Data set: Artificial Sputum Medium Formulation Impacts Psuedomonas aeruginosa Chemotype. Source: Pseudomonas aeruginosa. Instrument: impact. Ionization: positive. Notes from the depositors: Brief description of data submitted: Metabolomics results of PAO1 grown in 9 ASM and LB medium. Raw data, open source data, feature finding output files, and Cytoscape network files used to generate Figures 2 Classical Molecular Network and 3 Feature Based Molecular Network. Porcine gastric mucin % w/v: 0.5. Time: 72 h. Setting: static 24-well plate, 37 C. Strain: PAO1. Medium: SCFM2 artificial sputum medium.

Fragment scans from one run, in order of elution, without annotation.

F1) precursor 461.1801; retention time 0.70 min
# top
136.0611
# high
252.1084
# mid
137.0640; 210.0787
# low
117.0546; 253.1119

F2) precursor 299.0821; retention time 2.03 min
# top
136.0617
# high
187.1069
# mid
70.0659; 97.0307; 112.0864; 125.0722; 129.1039; 135.0335; 137.0426; 137.0645; 143.0833; 149.1153; 152.0543; 159.0938; 197.1027; 229.1300; 229.1502; 238.0866

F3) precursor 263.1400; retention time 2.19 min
# top
120.0815
# high
116.0719
# mid
67.0552; 82.0664; 84.0826; 102.9674; 103.0553; 110.0719; 112.0862; 145.0053; 149.1040; 159.0945; 160.9911; 162.9865; 163.0170; 165.0191; 174.0564; 200.0566

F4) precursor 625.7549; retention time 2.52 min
# top
187.1065
# mid
70.0683; 72.0821; 188.1087; 211.1441; 300.1469
# low
85.0307; 148.0757; 173.0983; 189.1132; 229.1533; 244.1316; 274.0781; 276.1002; 413.1790; 492.1294; 623.0374; 624.0255

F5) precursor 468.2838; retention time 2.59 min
# top
155.0825; 254.1503
# high
226.1554; 325.2220; 353.2192; 369.2130
# mid
71.0937; 116.0688; 120.0801; 156.0862; 169.1310; 187.1070; 197.1275; 255.1471; 277.1186; 326.2349; 354.1396; 354.2240

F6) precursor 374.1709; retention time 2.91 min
# top
215.0815
# high
216.0849; 243.0763
# mid
187.0877; 203.0805; 211.0864
# low
182.0834; 200.0590; 210.0784; 217.0886; 231.0762; 244.0786; 372.1393

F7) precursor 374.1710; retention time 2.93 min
# top
215.0809
# high
243.0757
# mid
187.0856; 200.0590; 203.0802; 210.0791; 211.0862; 216.0840; 231.0765
# low
187.0487; 198.0716; 204.0864; 212.0910; 217.0892; 244.0790; 256.9666; 263.1402

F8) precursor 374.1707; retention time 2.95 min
# top
215.0807
# mid
187.0861; 203.0831; 210.0780; 211.0856; 216.0842; 243.0774
# low
159.0917; 200.0561; 212.0887; 231.0749; 263.1392; 372.1359

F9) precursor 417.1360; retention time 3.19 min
# top
211.0859
# high
207.0544; 212.0933; 417.1357
# mid
98.0606; 124.0742; 206.0467; 213.0963
# low
98.0908; 99.0641; 123.0094; 166.0525; 194.0474; 197.0712; 208.0590; 210.0780; 294.1212; 302.1510

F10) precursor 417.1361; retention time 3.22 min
# top
207.0553; 211.0856
# high
98.0595; 212.0922; 417.1368
# mid
124.0741; 194.0497; 197.0712; 206.0473; 208.0595; 210.0784; 223.0861
# low
94.0739; 178.0514; 182.0828; 209.0526; 213.0937; 235.0879

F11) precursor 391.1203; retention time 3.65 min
# top
196.0630; 391.1176
# high
197.0679
# mid
149.0227; 167.0584; 168.0675; 210.0788
# low
98.9827; 132.0133; 136.0557; 150.9825; 181.0742; 194.0453; 211.0876; 217.0995; 282.0385; 294.9749; 310.0865

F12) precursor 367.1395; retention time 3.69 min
# top
211.0860; 367.1396
# high
212.0899
# mid
195.0913; 238.0983
# low
102.0554; 239.1004; 349.1307
